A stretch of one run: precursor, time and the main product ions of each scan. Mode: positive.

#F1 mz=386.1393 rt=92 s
> 107.0477/11
> 136.0745/16
> 156.1004/13
> 159.1201/12
> 165.0563/12
> 168.0619/12
> 170.0857/13
> 171.1145/12
> 171.1485/32
> 189.1309/12
> 197.1323/13
> 199.1500/16
> 208.0863/12
> 209.1038/14
> 211.0747/22
> 211.1066/13
> 215.1367/14
> 218.1171/11
> 225.1192/13
> 261.1326/13
> 317.2184/12
> 324.1176/12
> 340.1333/13
> 340.1912/16
> 368.1322/12
> 384.1333/14
> 384.1863/24
> 386.1384/100

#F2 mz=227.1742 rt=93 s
> 99.1337/11
> 101.0615/20
> 110.0588/17
> 116.9704/13
> 118.9512/13
> 125.0812/16
> 126.0542/100
> 126.0967/12
> 127.0586/31
> 132.0656/11
> 136.0714/16
> 138.0534/11
> 139.0957/15
> 149.0809/11
> 151.0362/12
> 152.0369/11
> 163.0481/17
> 166.0617/16
> 166.0796/20
> 177.1053/15
> 178.9964/12
> 182.1147/15
> 183.0942/12
> 184.0377/12
> 185.1107/13
> 197.0288/13
> 210.0768/20
> 210.1114/22

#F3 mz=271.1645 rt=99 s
> 107.0483/14
> 110.0689/19
> 110.0981/14
> 126.0364/22
> 129.1010/19
> 136.0762/42
> 137.0883/16
> 140.0752/22
> 144.1043/16
> 147.0856/14
> 154.0823/17
> 155.9765/19
> 156.0882/15
> 162.1027/14
> 165.0555/22
> 171.0736/15
> 171.1169/16
> 177.0968/16
> 186.0871/20
> 200.0636/15
> 212.1160/20
> 219.0913/15
> 229.0827/14
> 252.0838/17
> 252.1188/15
> 254.1161/15
> 269.1481/23
> 271.1663/100

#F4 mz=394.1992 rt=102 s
> 120.0799/100
> 136.0757/40
> 147.0954/17
> 152.0780/16
> 165.0595/19
> 170.0634/16
> 172.1135/18
> 176.0722/15
> 181.0966/20
> 187.0873/17
> 198.1162/16
> 199.0720/14
> 217.1345/15
> 219.1478/22
> 225.1184/14
> 233.1086/15
> 247.1392/14
> 267.0163/14
> 267.1226/14
> 285.0265/20
> 291.0866/15
> 295.1420/14
> 325.1437/15
> 330.1486/13
> 347.1929/16
> 350.1773/16
> 351.1649/13
> 376.1649/15

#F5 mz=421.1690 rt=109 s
> 102.0545/30
> 119.0457/27
> 126.0601/22
> 136.0594/39
> 136.0761/40
> 159.0907/30
> 194.0923/31
> 200.0649/40
> 207.1159/23
> 209.0503/26
> 217.1016/23
> 220.1430/25
> 243.1038/24
> 244.1534/25
> 247.1009/25
> 273.1302/29
> 283.1027/30
> 297.1852/30
> 335.1536/34
> 347.1293/27
> 348.1547/24
> 355.1940/30
> 357.2049/26
> 362.1424/22
> 375.2261/26
> 405.1708/28
> 419.1804/28
> 421.1673/100

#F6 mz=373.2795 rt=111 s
> 102.0584/18
> 108.0413/18
> 112.0773/17
> 129.1015/25
> 131.0478/15
> 136.0779/16
> 148.0561/16
> 168.1063/19
> 169.1026/20
> 184.1077/17
> 192.0993/19
> 199.1788/35
> 204.1285/18
> 211.0850/16
> 212.0936/18
> 213.0195/17
> 214.0904/16
> 228.0764/19
> 251.1425/19
> 256.1428/17
> 265.1248/16
> 271.1100/19
> 283.1476/16
> 309.1174/16
> 310.1037/16
> 326.0985/16
> 353.1793/19
> 371.1897/100

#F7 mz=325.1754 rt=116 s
> 101.0574/13
> 107.0612/13
> 108.0437/15
> 109.0659/16
> 123.0773/14
> 124.0789/15
> 129.1031/13
> 136.0776/13
> 147.0443/15
> 148.0688/13
> 150.0485/14
> 156.0755/12
> 161.1026/16
> 164.1112/14
> 166.0474/16
> 181.0671/12
> 189.1059/31
> 207.1134/100
> 208.1180/14
> 210.1141/27
> 221.0777/11
> 225.1201/15
> 239.1418/12
> 259.1073/12
> 263.0718/11
> 275.1466/12
> 307.1621/15
> 325.1754/74

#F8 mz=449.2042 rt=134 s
> 110.0694/15
> 119.9739/12
> 125.0804/12
> 129.1005/13
> 136.0760/15
> 140.1052/12
> 147.0500/15
> 159.0877/28
> 169.0982/14
> 171.0691/14
> 204.0982/15
> 213.0747/12
> 215.1373/27
> 219.1184/13
> 219.1476/15
> 222.1169/12
> 230.1031/12
> 230.1585/16
> 233.1312/17
> 234.1095/16
> 243.1248/13
> 246.1239/17
> 251.0515/12
> 269.1739/13
> 276.1173/12
> 292.1520/14
> 431.1800/14
> 449.1989/100

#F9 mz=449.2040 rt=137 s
> 129.1044/16
> 130.0477/15
> 141.0641/14
> 159.0895/12
> 173.1266/12
> 187.1428/12
> 201.1255/14
> 208.1098/12
> 209.1291/13
> 213.0738/14
> 219.1067/11
> 229.1169/16
> 230.0784/16
> 235.1401/13
> 251.0890/11
> 267.0544/12
> 267.1193/12
> 282.1122/15
> 290.1012/15
> 303.1327/12
> 320.1302/11
> 374.0629/13
> 386.1146/13
> 386.1654/14
> 403.1085/11
> 447.1628/12
> 447.2019/11
> 449.2004/100

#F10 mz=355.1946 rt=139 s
> 101.0609/14
> 116.0741/10
> 129.1027/14
> 130.0858/15
> 132.0984/10
> 136.0770/16
> 140.0756/13
> 149.0663/10
> 150.0909/12
> 165.0530/10
> 182.1204/13
> 183.1176/11
> 194.1176/10
> 196.1476/10
> 204.0663/10
> 207.1502/12
> 209.1013/15
> 210.1183/15
> 215.1373/11
> 226.1126/11
> 237.1241/10
> 243.1482/12
> 247.1161/10
> 269.1238/10
> 303.1256/10
> 321.0573/10
> 340.1165/10
> 355.1947/100

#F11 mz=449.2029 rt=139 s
> 115.0545/16
> 120.0815/23
> 129.1013/15
> 137.0782/18
> 139.0879/16
> 149.0676/17
> 159.0893/14
> 173.0885/17
> 173.1300/14
> 177.0995/13
> 185.0520/16
> 188.0711/17
> 193.1037/13
> 199.0292/18
> 200.1402/18
> 216.1064/18
> 219.1547/17
> 225.1163/13
> 229.1208/15
> 245.1003/18
> 254.0399/13
> 262.0623/15
> 269.0589/14
> 276.0915/18
> 289.0860/13
> 289.1701/13
> 402.2427/14
> 449.2008/100

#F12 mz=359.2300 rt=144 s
> 107.0490/15
> 123.0440/15
> 129.0717/16
> 130.0513/14
> 138.0915/28
> 143.1178/17
> 156.0648/13
> 156.1052/19
> 162.0542/13
> 162.0858/14
> 174.0967/13
> 183.1136/56
> 188.0765/14
> 196.1464/54
> 197.1271/51
> 198.1275/16
> 200.1185/13
> 200.1354/17
> 201.1227/100
> 204.0714/13
> 214.1580/23
> 219.1451/16
> 258.1424/12
> 266.1185/14
> 339.1761/17
> 357.1013/18
> 357.1797/16
> 357.2021/17

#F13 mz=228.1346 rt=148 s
> 82.0649/10
> 101.9524/10
> 106.9783/10
> 107.0578/11
> 108.0448/10
> 108.0911/10
> 109.0690/10
> 110.0762/10
> 110.9872/11
> 112.0752/16
> 123.0471/14
> 124.0710/11
> 126.0545/36
> 130.0633/15
> 134.0294/11
> 135.0591/16
> 138.0331/12
> 138.1335/10
> 158.0279/45
> 159.0305/19
> 164.0580/10
> 182.1212/10
> 185.0959/11
> 186.0579/18
> 187.0710/11
> 188.1317/20
> 212.0387/100
> 213.0367/12

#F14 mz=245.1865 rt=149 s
> 91.0569/5
> 105.0674/5
> 120.0799/5
> 124.1152/5
> 132.0804/5
> 141.0549/5
> 146.1217/6
> 157.0745/5
> 160.0916/5
> 166.0215/5
> 167.1092/7
> 169.0739/7
> 170.0599/47
> 171.0647/11
> 178.0915/6
> 179.0623/13
> 180.0642/5
> 186.0974/9
> 187.0925/5
> 196.0628/5
> 197.0714/100
> 197.1039/5
> 198.0743/19
> 199.0734/8
> 215.0811/47
> 215.1153/5
> 216.0834/9
> 225.0616/5

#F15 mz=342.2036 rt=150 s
> 116.0682/60
> 120.0798/60
> 123.0427/62
> 129.1026/92
> 136.0795/63
> 140.0432/62
> 141.1015/61
> 148.1109/59
> 150.0534/74
> 155.1171/87
> 156.0795/62
> 165.0711/60
> 167.0820/61
> 169.0962/62
> 178.0878/67
> 184.1012/68
> 186.1259/77
> 193.0978/74
> 194.0956/87
> 200.1400/69
> 201.1283/71
> 209.1323/71
> 211.1047/73
> 225.1205/66
> 247.1050/63
> 267.1151/60
> 283.0583/60
> 342.2016/100

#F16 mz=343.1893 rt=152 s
> 114.0931/13
> 118.0720/11
> 124.0768/12
> 127.0866/12
> 129.1032/14
> 130.0881/15
> 134.0952/13
> 138.0540/12
> 141.1037/14
> 155.0761/11
> 156.1049/15
> 160.0760/12
> 162.0949/13
> 168.0907/11
> 177.0638/16
> 183.1130/13
> 197.1318/12
> 200.1378/19
> 203.1162/14
> 208.1036/13
> 211.1067/11
> 227.1112/11
> 261.1646/12
> 295.2054/12
> 323.1577/12
> 341.1663/15
> 341.1981/16
> 343.1886/100

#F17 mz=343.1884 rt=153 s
> 96.0787/21
> 101.0583/16
> 109.0751/19
> 110.0709/28
> 129.1025/24
> 136.0742/22
> 141.1013/15
> 148.0624/17
> 152.0714/23
> 154.0874/15
> 156.0745/23
> 166.0863/16
> 174.0771/17
> 179.0858/18
> 182.1161/18
> 183.1123/18
> 186.1232/23
> 188.0779/21
> 200.1428/16
> 207.0907/18
> 208.1031/20
> 251.1025/15
> 255.0620/20
> 280.1265/17
> 284.1051/15
> 285.0839/16
> 295.1288/17
> 343.1890/100

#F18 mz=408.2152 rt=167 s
> 110.0726/17
> 120.0815/100
> 121.0818/9
> 124.0423/9
> 129.1038/14
> 130.0670/11
> 136.0768/24
> 148.0590/14
> 155.1202/14
> 158.0938/10
> 159.0939/10
> 165.0518/13
> 165.0737/11
> 176.0716/15
> 183.0874/11
> 183.1157/10
> 188.0716/11
> 200.1373/15
> 229.0916/12
> 233.1654/52
> 234.1671/9
> 240.1383/11
> 243.1069/9
> 261.1597/11
> 282.1065/11
> 296.1245/9
> 304.1595/10
> 406.1682/8

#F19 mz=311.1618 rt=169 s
> 101.0592/11
> 108.0435/12
> 110.0715/11
> 111.0568/10
> 111.0940/14
> 112.0415/12
> 116.0706/11
> 120.0830/11
> 123.0463/10
> 129.1022/11
> 136.0704/9
> 137.0282/9
> 149.0707/9
> 177.0553/12
> 178.1345/9
> 188.0680/16
> 193.0975/36
> 196.0718/10
> 206.1172/10
> 209.1314/13
> 211.0511/9
> 211.1076/54
> 211.1434/29
> 236.0932/9
> 240.1007/9
> 309.1359/11
> 309.1841/14
> 311.1598/100

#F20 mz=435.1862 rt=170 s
> 110.0696/6
> 120.0833/15
> 126.0538/5
> 129.1038/6
> 136.0738/10
> 139.0384/7
> 157.1064/6
> 171.1159/6
> 175.1157/8
> 176.1123/5
> 181.1007/6
> 187.0910/6
> 188.0725/6
> 195.0745/10
> 214.0896/7
> 220.0922/6
> 221.1294/6
> 222.1089/5
> 225.1715/8
> 231.0611/6
> 241.0842/6
> 271.1828/6
> 279.1401/6
> 287.1119/11
> 288.1189/6
> 361.1490/29
> 362.1451/8
> 435.1862/100

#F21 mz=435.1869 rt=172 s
> 110.0734/16
> 120.0836/35
> 129.1016/23
> 132.0829/14
> 136.0761/17
> 139.0391/15
> 156.0791/13
> 158.0972/12
> 159.0966/19
> 167.0840/12
> 173.1274/12
> 175.1142/14
> 179.0855/12
> 188.1503/13
> 191.1172/12
> 195.0778/13
> 203.0881/14
> 217.1196/16
> 225.1720/14
> 226.1363/13
> 232.1021/12
> 253.1012/14
> 267.1395/13
> 361.1453/25
> 362.1487/18
> 416.1588/15
> 419.1487/11
> 435.1857/100

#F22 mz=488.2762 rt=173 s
> 116.0687/30
> 129.0683/29
> 129.1039/48
> 130.0845/28
> 133.0641/25
> 141.1005/25
> 143.1235/31
> 147.0784/37
> 155.1209/26
> 173.1258/45
> 183.1111/43
> 187.0711/42
> 187.1470/31
> 197.1324/47
> 200.1385/100
> 201.1262/47
> 215.1379/77
> 226.1172/29
> 231.1186/26
> 236.0903/26
> 243.1345/65
> 244.1305/32
> 246.1428/31
> 247.1102/25
> 255.1429/25
> 258.1116/24
> 283.1489/25
> 472.1608/25

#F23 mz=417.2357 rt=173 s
> 103.0538/35
> 110.0721/47
> 120.0794/58
> 121.0821/36
> 129.1015/68
> 132.0840/32
> 136.0800/41
> 143.1176/96
> 147.0493/35
> 159.0757/49
> 173.0907/35
> 173.1290/41
> 182.0838/32
> 187.0716/100
> 187.1065/36
> 187.1449/61
> 201.1224/41
> 226.1185/31
> 235.1142/43
> 242.0799/34
> 264.1000/32
> 295.0977/33
> 357.2072/32
> 399.1896/32
> 402.1771/32
> 415.1546/37
> 415.1606/40
> 415.1919/49

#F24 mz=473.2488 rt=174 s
> 102.0562/38
> 110.0693/20
> 129.1036/58
> 139.0342/21
> 147.1121/48
> 155.0833/73
> 159.0808/21
> 166.0855/20
> 173.0922/39
> 183.0763/37
> 183.1132/38
> 185.1695/30
> 187.1442/45
> 188.0693/23
> 201.0884/26
> 201.1232/32
> 211.1074/22
> 215.1393/21
> 227.0823/28
> 227.1082/23
> 228.1328/21
> 229.1219/45
> 245.1143/100
> 258.1087/35
> 260.1983/44
> 308.1231/23
> 371.2276/28
> 427.1779/20

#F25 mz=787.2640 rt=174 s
> 121.0914/3
> 129.1028/4
> 156.0791/3
> 185.1800/3
> 217.0731/2
> 255.1355/4
> 256.1302/2
> 261.8705/2
> 289.1472/4
> 420.2663/2
> 439.1082/3
> 445.2202/4
> 445.2659/3
> 447.2423/3
> 507.1735/4
> 557.2669/3
> 568.2086/3
> 575.1979/3
> 577.2684/16
> 578.2673/6
> 639.2248/14
> 640.2227/8
> 657.2321/100
> 657.3519/3
> 658.2335/31
> 659.2411/5
> 784.3311/3
> 787.2611/54

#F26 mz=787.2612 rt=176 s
> 116.0703/11
> 215.1402/8
> 233.1495/9
> 239.1125/9
> 271.1385/15
> 285.1298/8
> 289.1414/18
> 292.1608/8
> 299.1178/8
> 385.2422/8
> 395.1998/8
> 417.1946/8
> 435.1972/9
> 479.2190/8
> 577.2645/28
> 578.2728/9
> 597.2480/8
> 639.2296/17
> 640.2294/8
> 657.2332/100
> 657.3476/8
> 658.2380/48
> 658.3610/9
> 659.2309/8
> 669.2774/9
> 769.2373/10
> 785.4069/10
> 787.2607/69

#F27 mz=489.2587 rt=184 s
> 127.0870/41
> 129.1041/30
> 132.1049/40
> 147.0799/30
> 155.1164/29
> 168.0724/34
> 171.1115/41
> 173.0888/30
> 173.1272/32
> 183.1112/58
> 184.1130/34
> 187.1430/43
> 197.1290/30
> 200.1388/100
> 201.0899/50
> 201.1242/51
> 213.0876/41
> 214.0889/29
> 215.1393/71
> 219.1512/30
> 231.0973/73
> 231.1697/39
> 243.1401/32
> 244.1324/30
> 258.1114/30
> 259.0921/71
> 286.1378/59
> 486.2147/31

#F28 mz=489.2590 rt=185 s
> 102.0566/43
> 129.1030/100
> 131.0808/40
> 136.0748/72
> 141.1024/54
> 143.1162/44
> 155.1152/61
> 167.0846/40
> 171.1138/42
> 180.0997/42
> 183.1078/44
> 187.1021/38
> 187.1465/45
> 200.1384/95
> 205.0861/54
> 215.1414/99
> 228.1364/57
> 229.1345/47
> 230.1127/58
> 231.1006/58
> 243.1320/77
> 259.0935/38
> 260.1595/44
> 268.1349/45
> 301.1321/42
> 399.2312/40
> 473.1660/39
> 487.2160/40

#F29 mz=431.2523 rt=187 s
> 102.0554/44
> 110.0703/66
> 120.0843/54
> 129.1039/58
> 136.0753/56
> 141.1062/53
> 143.1183/68
> 148.0587/39
> 156.0764/45
> 157.1024/48
> 157.1352/49
> 171.1134/44
> 173.1288/68
> 174.1336/42
> 183.1134/57
> 183.1465/39
> 185.1304/90
> 185.1668/39
> 187.1430/64
> 188.0755/40
> 197.1305/61
> 200.1383/100
> 201.1246/81
> 211.0822/58
> 215.1395/56
> 229.1207/99
> 283.1406/43
> 429.2007/66

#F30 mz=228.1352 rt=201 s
> 127.0541/3
> 145.0643/2
> 153.0592/4
> 154.0661/50
> 155.0662/8
> 179.0594/3
> 180.0682/3
> 181.0771/100
> 182.0800/19
> 199.0877/53
> 200.0907/10
> 209.0714/4

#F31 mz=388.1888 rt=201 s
> 116.0710/33
> 129.1021/99
> 133.0650/99
> 136.0407/31
> 137.0738/38
> 139.0403/40
> 151.0898/34
> 153.0571/32
> 159.0839/31
> 168.0546/34
> 170.0624/32
> 179.0874/40
> 201.1264/34
> 208.1018/42
> 210.0798/36
> 220.1080/32
> 228.0732/33
> 245.0978/33
> 259.1011/31
> 273.1259/100
> 291.1338/34
> 340.1121/32
> 368.1530/34
> 369.1594/32
> 370.1735/44
> 372.1894/38
> 386.1608/48
> 388.1851/80

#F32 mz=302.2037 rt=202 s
> 97.0419/3
> 100.0773/6
> 112.0774/10
> 120.0811/4
> 121.0999/4
> 129.1017/6
> 131.0494/3
> 132.0810/4
> 132.1020/4
> 137.0629/3
> 140.0723/10
> 143.1183/100
> 144.1212/7
> 149.0989/7
> 159.0916/4
> 166.1226/6
> 168.1016/6
> 170.0586/3
> 171.0800/4
> 171.1210/3
> 184.1321/9
> 187.0922/3
> 229.0467/3
> 238.1802/7
> 245.1838/4
> 256.0944/3
> 266.1758/16
> 302.1995/10

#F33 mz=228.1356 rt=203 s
> 127.0554/3
> 153.0587/3
> 154.0659/50
> 155.0655/6
> 179.0609/5
> 180.0710/4
> 181.0775/100
> 182.0799/15
> 199.0871/44
> 200.0904/9
> 209.0724/4

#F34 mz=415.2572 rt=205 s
> 107.0507/39
> 110.0759/35
> 114.0672/38
> 116.0734/44
> 120.0824/68
> 126.0917/40
> 129.1035/82
> 130.0904/41
> 136.0757/65
> 148.0722/45
> 157.1365/38
> 159.1111/35
> 163.0766/49
> 185.1637/45
> 190.0928/55
> 191.0867/55
> 197.1293/42
> 215.1378/51
> 216.1015/35
> 229.1555/78
> 238.1080/34
> 253.1091/38
> 261.1227/100
> 278.0994/50
> 290.1407/49
> 367.1585/36
> 413.1592/48
> 413.1907/49

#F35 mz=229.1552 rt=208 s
> 105.0714/7
> 107.0852/4
> 109.0694/3
> 117.0586/3
> 121.1020/3
> 127.0563/6
> 128.0525/3
> 131.0849/3
> 132.0877/3
> 133.1010/3
> 145.0658/3
> 147.1172/3
> 149.0972/7
> 150.0947/3
> 151.1121/5
> 153.0579/5
> 154.0657/61
> 155.0677/14
> 163.1090/3
> 179.0617/4
> 180.0666/6
> 181.0772/100
> 182.0801/27
> 183.0843/3
> 199.0873/49
> 200.0909/13
> 209.0733/3
> 210.0695/3

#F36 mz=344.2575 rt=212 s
> 96.0443/26
> 110.0689/13
> 120.0832/42
> 130.0638/14
> 132.1034/17
> 146.0599/31
> 147.0648/17
> 153.0744/16
> 185.1663/100
> 186.1653/17
> 187.1483/42
> 199.1823/15
> 207.0798/13
> 215.1427/16
> 229.1584/14
> 231.1709/20
> 233.1550/24
> 239.0717/19
> 241.0905/13
> 256.0930/19
> 265.0856/40
> 267.0667/19
> 268.0678/13
> 268.0954/14
> 282.0763/13
> 285.0773/13
> 297.1133/22
> 328.1522/12

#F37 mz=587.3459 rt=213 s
> 102.0548/26
> 133.0612/26
> 136.0750/29
> 143.1175/22
> 155.0731/23
> 171.1160/49
> 173.1279/19
> 185.1656/100
> 187.1448/56
> 197.1309/20
> 201.1300/19
> 213.1626/93
> 215.1406/74
> 229.1196/22
> 243.1325/33
> 244.1336/23
> 258.1064/19
> 261.1498/16
> 301.1163/17
> 302.2103/16
> 342.2003/28
> 343.1563/20
> 344.2606/22
> 346.2382/32
> 347.1162/16
> 407.1725/17
> 420.1624/18
> 585.2134/19

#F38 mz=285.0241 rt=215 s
> 92.0511/15
> 108.0460/100
> 109.0491/7
> 130.0181/11
> 132.0158/3
> 156.0130/82
> 157.0163/6
> 158.0096/3
> 219.0466/2

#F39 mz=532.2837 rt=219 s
> 116.0732/35
> 119.0479/37
> 120.0814/61
> 136.0778/100
> 155.0772/36
> 156.0133/81
> 159.0772/42
> 173.1277/55
> 185.1668/48
> 187.1097/45
> 187.1463/64
> 194.1232/35
> 197.1329/38
> 199.1809/54
> 201.1266/41
> 215.1427/92
> 225.1245/34
> 229.1556/40
> 241.0967/38
> 249.1114/67
> 250.1101/35
> 251.1292/53
> 287.0243/57
> 288.1259/36
> 295.0746/44
> 301.1588/40
> 307.0089/64
> 530.2392/45

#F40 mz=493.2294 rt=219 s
> 110.0732/31
> 120.0822/66
> 130.0678/28
> 136.0753/23
> 153.1115/25
> 156.0134/37
> 183.1149/23
> 187.1452/27
> 191.1074/32
> 193.0991/22
> 201.1254/22
> 207.0653/22
> 207.1154/22
> 213.1255/22
> 213.1591/24
> 215.1394/38
> 223.1575/40
> 229.1550/37
> 235.1077/23
> 243.1400/25
> 245.0932/23
> 246.1001/22
> 251.1037/23
> 251.1300/27
> 279.1359/22
> 280.1235/22
> 285.0234/23
> 493.2277/100

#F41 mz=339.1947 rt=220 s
> 98.0968/3
> 120.0844/3
> 122.0606/3
> 126.0925/9
> 129.1022/2
> 135.0921/2
> 136.0773/21
> 137.0613/8
> 137.0830/3
> 146.0612/2
> 151.0772/10
> 154.0862/3
> 163.0885/9
> 164.0712/9
> 165.0564/4
> 180.1022/3
> 181.0987/14
> 182.0826/7
> 194.1196/6
> 195.1178/2
> 196.0987/100
> 197.0824/28
> 198.0903/4

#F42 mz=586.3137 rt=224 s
> 102.0540/11
> 129.1035/17
> 136.0754/19
> 146.0327/11
> 155.0723/15
> 173.1288/15
> 183.1132/18
> 183.1500/16
> 185.1658/26
> 187.1421/12
> 197.1298/22
> 201.1240/31
> 213.1601/22
> 215.1399/38
> 216.1442/12
> 217.1574/15
> 229.1207/13
> 229.1565/15
> 231.0995/100
> 232.1048/26
> 243.1354/59
> 244.1398/13
> 245.1154/22
> 257.1575/13
> 325.1983/12
> 342.2110/13
> 343.1994/11
> 347.1606/11

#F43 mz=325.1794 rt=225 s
> 107.0854/2
> 120.0835/2
> 124.0795/5
> 126.0921/5
> 134.0628/2
> 136.0770/66
> 137.0796/9
> 138.0938/3
> 164.0722/100
> 165.0739/13
> 166.0878/3
> 173.0592/2
> 173.0947/3
> 177.0722/2
> 182.0831/15
> 183.0837/3
> 191.0392/2
> 208.1332/2
> 208.1726/2
> 217.0908/2
> 221.0641/2
> 222.1151/2
> 250.1083/3
> 264.1271/2
> 267.0662/3
> 270.1188/8
> 307.1325/2
> 323.2000/4

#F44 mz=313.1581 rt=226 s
> 103.0555/21
> 120.0827/100
> 121.0860/11
> 148.1100/2
> 166.0854/4
> 169.0811/2
> 174.9937/3
> 194.1172/2
> 197.0713/3
> 243.0631/3
> 243.1094/2
> 252.0964/3
> 267.1820/4
> 269.1229/2
> 297.1260/2
> 311.1402/2

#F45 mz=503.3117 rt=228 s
> 120.0824/53
> 129.1063/55
> 132.0822/30
> 133.0871/36
> 136.0774/100
> 150.0580/29
> 159.0882/48
> 163.0442/28
> 164.0743/28
> 173.1272/59
> 177.1141/43
> 180.1015/28
> 186.0908/32
> 188.0692/30
> 196.1467/44
> 197.1287/32
> 201.1228/55
> 214.1655/27
> 215.1385/42
> 226.1224/41
> 231.1013/35
> 242.1467/35
> 243.1338/39
> 244.1090/29
> 245.0895/35
> 261.1242/27
> 298.1381/32
> 500.2765/27

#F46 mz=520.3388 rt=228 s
> 110.0714/30
> 119.0468/27
> 120.0822/41
> 129.1064/52
> 131.0733/29
> 133.0873/100
> 136.0768/57
> 139.0385/30
> 164.0841/27
> 166.0888/30
> 171.1098/41
> 173.0925/25
> 175.0913/31
> 177.1144/75
> 183.1141/26
> 199.0732/29
> 214.0928/31
> 228.1364/33
> 245.1107/32
> 247.1163/35
> 248.1186/25
> 265.1235/34
> 280.1193/44
> 291.1336/25
> 293.1450/27
> 375.1449/25
> 503.1929/25
> 503.2966/30

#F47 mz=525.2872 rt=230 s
> 110.0702/7
> 120.0835/9
> 126.0918/8
> 128.0744/7
> 132.0989/7
> 136.0770/20
> 141.1037/8
> 156.0736/7
> 167.0798/12
> 200.1436/7
> 201.1275/7
> 209.0973/7
> 215.1451/7
> 216.1453/8
> 217.1409/8
> 218.0808/7
> 228.0934/7
> 228.1342/7
> 235.1078/7
> 235.1442/8
> 263.1445/8
> 279.1373/8
> 293.1152/7
> 331.1354/7
> 333.1178/11
> 349.1545/7
> 522.2354/7
> 525.2946/100

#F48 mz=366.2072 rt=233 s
> 103.0534/8
> 110.0736/16
> 116.0728/8
> 120.0826/100
> 121.0874/12
> 130.0680/10
> 134.0966/8
> 135.0495/7
> 136.0755/9
> 144.0829/26
> 148.0705/8
> 162.0921/45
> 163.0973/12
> 173.1307/9
> 179.1208/8
> 181.0605/10
> 195.1106/8
> 197.1333/8
> 207.1146/85
> 207.1459/9
> 208.1154/10
> 209.0877/10
> 216.1021/9
> 257.1504/8
> 285.1894/7
> 306.1235/7
> 364.1379/8
> 364.2009/9

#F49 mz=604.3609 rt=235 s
> 99.0457/68
> 110.0736/42
> 120.0829/30
> 131.0704/29
> 133.0869/73
> 136.0775/51
> 151.1031/28
> 155.0737/100
> 159.0967/42
> 173.0883/29
> 177.1115/66
> 180.1037/29
> 185.1673/36
> 187.1103/31
> 197.1307/40
> 199.1838/31
> 215.1411/49
> 227.1742/34
> 229.1239/38
> 233.1687/42
> 244.1313/35
> 245.1174/42
> 279.1396/66
> 286.1444/54
> 314.1004/38
> 318.1823/30
> 362.1806/32
> 587.3300/29

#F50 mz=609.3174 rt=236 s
> 120.0830/3
> 129.1040/4
> 136.0795/5
> 146.0833/4
> 153.0563/3
> 180.1020/3
> 185.1736/4
> 186.0889/4
> 187.1441/3
> 198.0847/3
> 199.1842/3
> 205.0964/3
> 215.1390/3
> 217.0864/3
> 233.1651/3
> 253.0962/3
> 261.1241/3
> 267.1393/3
> 274.1190/3
> 279.1379/5
> 280.1500/3
> 292.1065/6
> 332.1229/4
> 333.1402/3
> 375.1238/3
> 392.2203/3
> 444.2195/3
> 609.3176/100

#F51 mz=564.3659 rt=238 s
> 120.0807/58
> 129.1026/76
> 133.0650/38
> 133.0877/70
> 134.0889/41
> 136.0787/44
> 171.1141/43
> 173.0954/37
> 173.1284/45
> 177.1107/100
> 180.1035/40
> 188.0738/45
> 207.1147/41
> 217.1209/54
> 219.1528/35
> 221.0963/40
> 229.1239/37
> 233.1673/37
> 245.1088/35
> 247.1462/71
> 253.0887/35
> 258.1050/45
> 261.1624/54
> 279.1340/51
> 400.1487/35
> 422.1629/44
> 546.2948/45
> 561.2253/52

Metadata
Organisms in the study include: Homo sapiens, Rattus norvegicus
Mass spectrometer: maXis
Preparation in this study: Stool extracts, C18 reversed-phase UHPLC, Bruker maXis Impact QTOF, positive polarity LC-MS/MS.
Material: stool
Method: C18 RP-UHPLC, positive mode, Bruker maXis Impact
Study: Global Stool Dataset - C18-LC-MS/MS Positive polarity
